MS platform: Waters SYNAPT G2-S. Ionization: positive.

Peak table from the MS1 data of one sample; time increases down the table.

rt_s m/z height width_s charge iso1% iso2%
95 239.137 4.8e2 11 - - -
95 241.142 4.5e2 8 - - -
95 245.127 4.0e2 9 - - -
95 193.085 3.6e2 10 - - -
95 212.237 3.5e2 69 - - -
96 143.081 1.0e3 8 - - -
96 762.214 7.3e2 30 1 43 -
96 248.149 7.3e2 10 - - -
96 402.407 5.6e2 31 - - -
96 345.186 4.5e2 21 - - -
96 234.148 3.8e2 18 - - -
97 688.194 7.9e2 22 - - -
97 800.244 6.8e2 23 - - -
97 631.113 4.7e2 15 - - -
97 552.277 3.5e2 13 - - -
99 835.234 1.2e3 30 - - -
99 314.038 6.6e2 16 - - -
99 801.241 6.3e2 25 - - -
99 398.287 5.1e2 15 - - -
99 171.148 4.7e2 18 - - -
99 401.215 4.6e2 27 - - -
99 799.233 4.0e2 9 - - -
99 348.323 3.3e2 16 - - -
99 253.116 3.3e2 12 - - -
99 302.194 3.3e2 12 - - -
99 191.118 3.2e2 19 - - -
100 411.174 9.4e2 10 1 23 -
100 417.184 8.1e2 8 - - -
100 200.164 7.2e2 15 - - -
100 285.333 6.6e2 36 - - -
100 266.137 4.2e2 14 - - -
100 366.408 3.3e2 43 - - -
100 406.954 3.3e2 16 - - -
101 395.201 7.9e2 8 1 28 -
101 163.122 7.2e2 7 - - -
101 245.094 5.8e2 26 - - -
101 261.097 5.0e2 8 - - -
102 487.504 1.5e3 71 - - -
102 195.123 7.7e2 5 - - -
102 330.012 6.2e2 18 - - -
102 310.199 4.4e2 23 - - -
102 182.189 4.2e2 9 - - -
102 232.037 3.6e2 18 - - -
102 394.439 3.5e2 30 - - -
102 386.287 3.2e2 11 - - -
103 137.045 1.4e3 9 - - -
103 119.035 7.6e2 6 - - -
103 114.066 5.5e2 10 - - -
103 256.961 3.7e2 15 - - -
104 761.215 1.5e3 29 - - -
104 150.090 1.1e3 8 - - -
104 264.039 1.0e3 8 - - -
104 252.158 9.8e2 7 - - -
104 551.629 9.5e2 34 - - -
104 142.068 7.3e2 20 - - -
104 137.107 6.3e2 15 - - -
104 193.133 6.3e2 28 - - -
104 781.152 5.9e2 5 - - -
104 269.302 5.8e2 15 - - -
104 176.070 4.8e2 4 - - -
104 460.472 4.1e2 6 - - -
104 294.107 3.9e2 22 - - -
104 289.068 3.4e2 5 - - -
105 169.133 1.0e3 8 - - -
105 278.135 8.9e2 22 - - -
105 243.063 6.1e2 6 - - -
105 238.143 5.8e2 10 - - -
105 173.042 4.8e2 9 - - -
105 281.089 4.7e2 13 - - -
105 186.123 4.6e2 8 - - -
105 166.072 4.0e2 7 - - -
105 429.087 3.3e2 19 - - -
106 248.065 1.0e3 9 - - -
106 799.244 9.1e2 23 - - -
106 184.132 5.8e2 4 - - -
106 424.200 3.4e2 25 - - -
106 316.089 3.3e2 12 - - -
107 122.023 9.6e2 6 - - -
107 106.029 9.1e2 4 - - -
107 354.984 8.3e2 6 - - -
107 230.247 8.2e2 26 - - -
107 122.047 7.3e2 5 - - -
107 538.159 5.0e2 28 - - -
107 339.082 4.8e2 11 - - -
107 237.018 4.8e2 4 - - -
107 124.039 4.7e2 4 - - -
107 474.464 4.2e2 5 - - -
107 177.005 3.9e2 4 - - -
107 396.066 3.2e2 17 - - -
108 370.957 7.4e2 6 - - -
108 537.162 7.1e2 46 - - -
108 232.091 6.4e2 22 - - -
108 341.061 6.4e2 21 - - -
108 137.059 5.8e2 9 - - -
108 134.096 4.3e2 11 - - -
108 170.128 4.0e2 21 - - -
108 179.070 3.6e2 10 - - -
108 471.031 3.2e2 9 - - -
109 388.392 1.3e3 56 - - -
109 152.107 1.3e3 9 - - -
109 325.087 7.9e2 11 - - -
109 242.041 7.6e2 5 - - -
109 371.071 7.0e2 9 - - -
109 516.538 5.9e2 33 - - -
109 226.179 4.9e2 30 - - -
109 164.107 3.4e2 27 - - -
110 210.184 6.7e2 14 - - -
111 138.055 1.1e3 7 - - -
111 180.149 8.6e2 5 - - -
111 433.065 7.3e2 8 - - -
111 307.068 5.2e2 6 - - -
111 210.075 4.9e2 7 - - -
111 181.133 4.7e2 13 - - -
111 230.091 4.5e2 6 - - -
111 190.069 3.9e2 19 - - -
111 248.011 3.6e2 19 - - -
111 415.034 3.6e2 33 - - -
111 401.117 3.6e2 7 - - -
112 231.082 1.1e3 7 - - -
112 308.084 1.0e3 7 - - -
112 176.042 5.4e2 7 - - -
112 243.094 4.3e2 6 - - -
112 192.016 4.2e2 8 - - -
112 228.100 3.5e2 11 - - -
112 197.128 3.5e2 12 - - -
112 144.065 3.4e2 8 - - -
112 387.159 3.3e2 14 - - -
112 151.075 3.3e2 12 - - -
113 355.098 7.3e2 10 - - -
113 213.123 5.0e2 5 - - -
113 417.089 5.0e2 9 - - -
113 125.070 4.1e2 10 - - -
113 208.132 3.8e2 25 - - -
113 257.091 3.6e2 14 - - -
113 628.378 3.4e2 20 - - -
113 203.117 3.3e2 10 - - -
115 179.117 9.4e2 9 - - -
115 384.272 9.0e2 8 1 17 -
115 141.102 8.8e2 10 - - -
115 570.593 5.0e2 33 - - -
115 154.060 4.9e2 8 - - -
115 154.097 4.4e2 7 - - -
116 143.082 4.3e2 8 - - -
116 460.474 4.2e2 22 - - -
117 206.045 1.6e3 7 - - -
117 139.122 3.8e2 10 - - -
117 314.039 3.3e2 9 - - -
118 227.124 9.5e2 7 - - -
118 289.045 8.8e2 8 - - -
118 115.062 8.7e2 6 - - -
118 362.166 4.8e2 4 - - -
118 196.056 4.6e2 6 - - -
119 249.106 1.3e3 6 - - -
119 158.030 4.8e2 6 - - -
120 183.112 8.6e2 9 - - -
120 124.076 4.9e2 12 - - -
120 330.013 4.3e2 6 - - -
120 359.101 3.5e2 7 - - -
121 410.178 5.4e2 11 - - -
121 302.075 4.7e2 22 - - -
122 205.059 1.4e3 9 - - -
122 128.107 7.2e2 5 - - -
122 265.022 4.6e2 8 - - -
122 488.508 3.7e2 37 - - -
123 284.007 1.3e3 9 - - -
123 221.033 1.2e3 7 - - -
123 249.049 9.8e2 9 - - -
123 256.153 9.4e2 7 - - -
123 127.072 9.2e2 6 - - -
123 233.075 5.8e2 10 - - -
123 289.117 4.8e2 10 - - -
123 530.528 4.6e2 40 - - -
123 153.091 4.5e2 6 - - -
123 422.470 4.5e2 6 - - -
124 189.085 1.1e3 9 - - -
124 439.171 9.4e2 34 1 23 -
124 170.081 7.4e2 6 - - -
124 423.197 6.7e2 28 - - -
124 219.137 5.8e2 6 - - -
124 252.159 5.3e2 9 - - -
124 167.117 4.8e2 11 - - -
124 401.218 4.3e2 10 - - -
124 126.077 4.1e2 7 - - -
124 134.032 3.7e2 4 - - -
124 224.126 3.7e2 8 - - -
124 459.133 3.6e2 4 - - -
125 154.072 9.1e2 6 - - -
125 251.160 7.9e2 6 - - -
125 237.147 7.6e2 8 - - -
125 118.123 7.6e2 5 - - -
125 150.091 6.0e2 6 - - -
125 781.136 6.0e2 17 - - -
125 371.165 5.3e2 6 - - -
125 341.017 4.4e2 49 - - -
125 149.095 3.8e2 19 - - -
125 216.102 3.7e2 11 - - -
125 301.123 3.6e2 8 - - -
125 267.140 3.3e2 8 - - -
126 515.207 1.5e3 4 1 28 -
126 835.241 1.2e3 7 - - -
126 167.056 7.8e2 9 - - -
126 151.097 7.0e2 6 - - -
126 836.227 5.6e2 13 - - -
126 241.985 5.6e2 4 - - -
126 246.047 3.7e2 11 - - -
127 527.006 1.1e3 12 1 34 -
127 482.358 7.3e2 5 - - -
127 121.064 6.1e2 8 - - -
127 284.980 5.8e2 12 - - -
127 479.064 4.9e2 13 - - -
127 188.053 4.7e2 8 - - -
127 285.049 4.6e2 5 - - -
127 304.091 3.8e2 23 - - -
127 494.063 3.4e2 6 - - -
127 316.120 3.4e2 21 - - -
128 326.135 1.1e3 28 - - -
128 227.138 7.4e2 6 - - -
128 129.102 6.8e2 7 - - -
128 241.142 4.4e2 6 - - -
128 435.091 3.7e2 12 - - -
128 427.171 3.6e2 8 - - -
128 218.116 3.5e2 15 - - -
128 510.047 3.5e2 9 - - -
128 320.065 3.5e2 20 - - -
129 299.052 1.5e3 8 1 23 -
129 118.065 1.0e3 13 - - -
129 688.198 8.3e2 14 - - -
129 281.050 8.1e2 40 - - -
129 163.042 8.0e2 6 - - -
129 215.102 7.8e2 8 - - -
129 270.075 6.6e2 13 - - -
129 134.027 6.5e2 13 - - -
129 194.153 6.0e2 15 - - -
129 495.059 5.9e2 10 - - -
129 246.133 5.4e2 9 - - -
129 310.146 4.9e2 12 - - -
129 542.978 4.6e2 7 - - -
129 738.089 4.0e2 7 - - -
129 439.114 3.8e2 7 - - -
129 356.069 3.8e2 20 - - -
129 412.139 3.6e2 14 - - -
129 525.019 3.6e2 18 - - -
129 376.357 3.3e2 15 - - -
131 511.032 1.1e3 13 - - -
131 203.034 8.7e2 6 - - -
131 285.975 6.8e2 13 - - -
131 282.995 4.4e2 10 - - -
131 310.200 4.1e2 18 - - -
131 135.091 4.0e2 7 - - -
131 460.477 3.9e2 19 - - -
131 208.096 3.5e2 11 - - -
131 227.175 3.3e2 8 - - -
132 166.086 1.0e3 8 - - -
132 261.097 8.3e2 10 - - -
132 613.180 8.2e2 13 - - -
132 185.994 7.9e2 9 - - -
132 189.073 7.8e2 6 - - -
132 489.043 5.5e2 7 - - -
132 265.121 4.9e2 12 - - -
132 495.037 4.8e2 11 - - -
132 354.176 4.5e2 8 - - -
133 180.101 1.4e3 7 - - -
133 270.093 8.1e2 10 - - -
133 202.106 6.6e2 7 - - -
133 544.965 6.1e2 11 - - -
133 528.997 5.9e2 11 - - -
133 284.077 5.9e2 4 - - -
133 174.058 5.3e2 18 - - -
133 268.095 4.1e2 7 - - -
133 799.240 4.0e2 11 - - -
133 143.117 3.4e2 8 - - -
133 402.095 3.4e2 30 - - -
133 417.091 3.2e2 11 - - -
134 411.177 7.7e2 10 - - -
134 242.138 7.6e2 14 1 29 -
134 265.117 6.9e2 10 - - -
134 125.107 6.1e2 14 - - -
134 507.004 4.6e2 7 - - -
134 286.049 4.3e2 9 - - -
134 286.068 4.2e2 11 - - -
134 100.076 3.5e2 5 - - -
134 562.256 3.4e2 6 - - -
135 246.022 1.6e3 11 - - -
135 301.949 1.2e3 13 - - -
135 433.158 1.1e3 6 - - -
135 170.092 1.0e3 10 - - -
135 283.110 9.3e2 16 - - -
135 252.059 7.1e2 22 - - -
135 511.062 6.9e2 5 - - -
135 449.133 6.0e2 6 - - -
135 707.126 5.8e2 14 - - -
135 781.146 5.8e2 20 - - -
135 395.203 4.9e2 8 - - -
135 105.070 4.8e2 24 - - -
135 239.126 4.3e2 8 - - -
135 522.593 3.9e2 15 - - -
135 457.071 3.8e2 11 - - -
135 304.060 3.6e2 11 - - -
135 205.100 3.6e2 28 - - -
136 268.033 1.1e3 7 - - -
136 230.078 1.1e3 7 - - -
136 146.117 1.0e3 6 - - -
136 287.145 1.0e3 16 1 22 -
136 705.128 8.5e2 35 - - -
136 289.114 7.4e2 8 - - -
136 179.081 6.8e2 7 - - -
136 303.130 6.3e2 14 - - -
136 208.063 6.1e2 9 - - -
136 537.158 5.6e2 7 - - -
136 104.057 4.1e2 20 - - -
136 398.289 3.8e2 10 - - -
136 418.242 3.7e2 29 - - -
137 190.060 1.5e3 6 - - -
137 226.081 1.3e3 8 - - -
137 208.069 8.9e2 7 - - -
137 706.128 7.1e2 23 - - -
137 224.128 6.4e2 18 - - -
137 301.139 5.2e2 7 - - -
137 227.102 4.7e2 6 - - -
137 167.106 4.5e2 6 - - -
137 303.126 4.3e2 10 - - -
137 296.127 4.0e2 6 - - -
137 138.091 3.8e2 19 - - -
138 275.052 1.0e3 8 - - -
138 174.055 6.1e2 7 - - -
138 477.078 5.4e2 17 - - -
138 196.094 5.3e2 19 - - -
138 240.231 4.5e2 31 - - -
138 503.105 4.1e2 44 - - -
138 128.027 3.9e2 7 - - -
138 136.075 3.8e2 17 - - -
138 311.145 3.5e2 8 - - -
138 176.106 3.5e2 15 - - -
138 429.135 3.3e2 6 - - -
139 126.066 1.1e3 7 - - -
139 226.143 6.1e2 7 - - -
139 134.097 5.5e2 18 - - -
139 245.095 4.7e2 7 - - -
139 423.120 4.4e2 9 - - -
139 402.282 4.1e2 8 - - -
139 319.105 4.0e2 11 - - -
139 407.144 3.5e2 6 - - -
139 390.965 3.4e2 4 - - -
139 115.075 3.3e2 17 - - -
140 350.085 1.6e3 9 1 34 -
140 282.109 1.5e3 13 - - -
140 123.117 9.5e2 11 - - -
140 355.068 8.4e2 36 - - -
140 239.139 8.0e2 9 - - -
140 305.089 8.0e2 18 - - -
140 212.059 6.3e2 17 - - -
140 385.162 5.9e2 10 - - -
140 248.112 5.8e2 6 - - -
140 334.111 5.0e2 6 - - -
140 169.122 4.9e2 9 - - -
140 289.124 4.7e2 4 - - -
140 493.077 4.2e2 10 1 53 -
140 356.243 4.0e2 13 - - -
140 705.138 3.7e2 9 - - -
140 294.063 3.5e2 10 - - -
140 239.106 3.4e2 8 - - -
140 450.003 3.3e2 5 - - -
141 293.073 1.5e3 9 - - -
141 439.100 9.8e2 11 1 35 -
141 244.154 9.3e2 20 - - -
141 209.101 7.4e2 7 - - -
141 109.101 6.3e2 17 - - -
141 121.101 5.2e2 26 - - -
141 272.093 4.7e2 8 - - -
141 251.048 3.4e2 11 - - -
141 187.179 3.3e2 8 - - -
142 212.128 1.2e3 11 - - -
142 226.180 6.9e2 19 - - -
142 415.034 5.4e2 27 - - -
142 342.226 4.8e2 8 - - -
142 194.080 4.8e2 6 - - -
142 279.139 4.6e2 20 - - -
142 221.081 4.5e2 12 - - -
142 324.120 4.1e2 17 - - -
142 253.152 4.0e2 22 - - -
142 191.082 3.6e2 9 - - -
144 294.109 1.4e3 15 - - -
144 238.143 1.1e3 25 - - -
144 156.065 1.1e3 22 - - -
144 271.091 9.5e2 11 - - -
144 260.124 6.2e2 19 - - -
144 437.099 6.1e2 7 - - -
144 122.023 6.0e2 9 - - -
144 309.145 5.3e2 11 - - -
144 316.091 5.1e2 17 - - -
144 219.115 4.8e2 10 - - -
144 525.023 4.3e2 10 - - -
144 283.989 3.9e2 4 - - -
144 110.060 3.6e2 23 - - -
144 459.082 3.5e2 9 - - -
144 194.117 3.5e2 30 - - -
144 209.095 3.3e2 11 - - -
144 296.123 3.3e2 26 - - -
145 228.062 1.3e3 21 - - -
145 290.075 9.0e2 15 - - -
